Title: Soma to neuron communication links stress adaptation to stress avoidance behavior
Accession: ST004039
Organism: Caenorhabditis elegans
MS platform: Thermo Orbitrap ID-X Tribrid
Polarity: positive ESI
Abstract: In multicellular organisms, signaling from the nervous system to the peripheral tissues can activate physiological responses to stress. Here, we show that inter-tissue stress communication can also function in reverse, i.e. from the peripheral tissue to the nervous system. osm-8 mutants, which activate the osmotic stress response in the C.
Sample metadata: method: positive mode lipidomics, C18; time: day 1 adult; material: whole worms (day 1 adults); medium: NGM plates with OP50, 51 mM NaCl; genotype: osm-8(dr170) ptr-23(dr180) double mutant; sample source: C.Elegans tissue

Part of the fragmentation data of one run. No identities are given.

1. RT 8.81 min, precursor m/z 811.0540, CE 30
- +++ (30-100%): 184.073
- ++ (10-30%): 185.077 186.078
- + (0-10%): 86.096 146.982 490.335 631.474 645.486

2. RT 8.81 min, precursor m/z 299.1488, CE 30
- +++ (30-100%): 52.455 78.237 79.970 122.285 151.567 185.492 237.897 259.930

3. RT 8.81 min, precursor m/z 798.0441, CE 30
- +++ (30-100%): 184.073
- ++ (10-30%): 185.077 186.078
- + (0-10%): 104.063 426.734 490.319 561.008

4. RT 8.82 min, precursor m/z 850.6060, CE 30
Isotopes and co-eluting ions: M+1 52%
- +++ (30-100%): 184.073
- + (0-10%): 792.556

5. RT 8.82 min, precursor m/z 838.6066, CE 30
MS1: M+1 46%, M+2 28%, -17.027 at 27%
- +++ (30-100%): 184.073
- + (0-10%): 95.185 112.398 113.283 113.980

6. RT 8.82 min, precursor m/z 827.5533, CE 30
- +++ (30-100%): 146.982 184.073 623.508 645.485
- ++ (10-30%): 769.480
- + (0-10%): 91.046 101.994 185.078 240.829 357.001 476.215 524.315 706.504

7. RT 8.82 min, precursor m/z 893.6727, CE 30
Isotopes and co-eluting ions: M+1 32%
- +++ (30-100%): 184.074 709.470
- ++ (10-30%): 150.140 282.008

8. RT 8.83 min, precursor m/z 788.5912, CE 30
- +++ (30-100%): 184.073
- ++ (10-30%): 125.273 130.293 175.412 484.711

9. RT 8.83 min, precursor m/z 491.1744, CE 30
- +++ (30-100%): 79.004 81.037 96.874 114.960 361.349

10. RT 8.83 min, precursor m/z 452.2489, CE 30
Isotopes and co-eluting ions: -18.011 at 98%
- +++ (30-100%): 50.170 57.078 57.584 203.290 237.342 239.151 254.739 318.498

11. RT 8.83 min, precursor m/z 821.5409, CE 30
- +++ (30-100%): 184.073
- ++ (10-30%): 86.096 146.982 185.077 186.078 524.314 631.473
- + (0-10%): 230.013 490.329 599.103 645.485

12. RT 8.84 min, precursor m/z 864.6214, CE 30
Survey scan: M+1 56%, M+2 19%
- +++ (30-100%): 184.073
- + (0-10%): 806.572

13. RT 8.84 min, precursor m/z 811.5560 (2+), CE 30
- +++ (30-100%): 184.073
- ++ (10-30%): 185.077 490.328 524.314 645.479
- + (0-10%): 169.376 186.078 218.248 263.182 265.211 272.998 504.623 550.346 609.496 830.522 1361.164

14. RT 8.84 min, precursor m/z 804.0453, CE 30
- +++ (30-100%): 184.073
- ++ (10-30%): 146.981 631.465
- + (0-10%): 86.096 125.000 524.314 620.475 632.475

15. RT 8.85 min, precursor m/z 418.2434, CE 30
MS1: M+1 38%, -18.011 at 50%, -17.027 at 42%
- +++ (30-100%): 188.182 236.529 291.389

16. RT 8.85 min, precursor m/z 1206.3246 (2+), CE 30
- +++ (30-100%): 184.073
- ++ (10-30%): 490.332 524.315 631.469 814.539 828.555
- + (0-10%): 377.514 404.284 581.094 632.468 645.484 755.458 792.544 815.547 829.537 1098.194 1412.264 1438.392

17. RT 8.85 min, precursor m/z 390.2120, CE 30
- +++ (30-100%): 149.023
- ++ (10-30%): 51.867 55.815 58.187 90.506 95.824

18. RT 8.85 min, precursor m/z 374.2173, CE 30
- +++ (30-100%): 64.530 81.033 139.376

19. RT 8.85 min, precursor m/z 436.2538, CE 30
- +++ (30-100%): 134.158 247.767 388.660 390.103

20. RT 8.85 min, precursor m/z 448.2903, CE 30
- +++ (30-100%): 74.291 88.112 88.777 101.811 125.818 148.594 180.568

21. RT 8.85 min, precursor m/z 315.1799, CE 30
- +++ (30-100%): 50.620 55.170 67.761 72.330 128.037 305.067

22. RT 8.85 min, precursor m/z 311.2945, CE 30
- +++ (30-100%): 90.352 183.507 220.590 250.324

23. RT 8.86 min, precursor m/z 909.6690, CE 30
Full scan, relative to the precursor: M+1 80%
- +++ (30-100%): 184.073
- ++ (10-30%): 524.313
- + (0-10%): 300.013 301.011 302.012 490.330 724.932 731.165 792.556

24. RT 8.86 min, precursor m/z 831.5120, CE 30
- +++ (30-100%): 184.073
- + (0-10%): 185.076

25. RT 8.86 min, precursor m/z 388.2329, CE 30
- +++ (30-100%): 67.043 70.228 76.698 87.641 88.112 105.000 123.540 133.666 164.750 198.600 217.364

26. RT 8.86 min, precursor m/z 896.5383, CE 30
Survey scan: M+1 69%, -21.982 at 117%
- +++ (30-100%): 146.982 184.074 631.470 755.461 814.539
- ++ (10-30%): 196.105 245.275 485.479 518.606 523.941 600.809 851.929

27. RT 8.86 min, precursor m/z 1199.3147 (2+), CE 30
- +++ (30-100%): 184.073
- ++ (10-30%): 524.314 631.471 632.468 755.462 814.534 815.538
- + (0-10%): 167.794 185.077 264.815 648.865 756.470 792.549

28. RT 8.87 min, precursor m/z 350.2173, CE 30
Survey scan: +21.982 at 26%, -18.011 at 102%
- +++ (30-100%): 55.683 78.704 129.048

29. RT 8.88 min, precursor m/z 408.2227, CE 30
- +++ (30-100%): 50.533 54.247 83.042 351.473

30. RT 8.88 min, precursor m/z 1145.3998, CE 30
- +++ (30-100%): 168.315 200.621 201.354 265.169 506.763 694.200
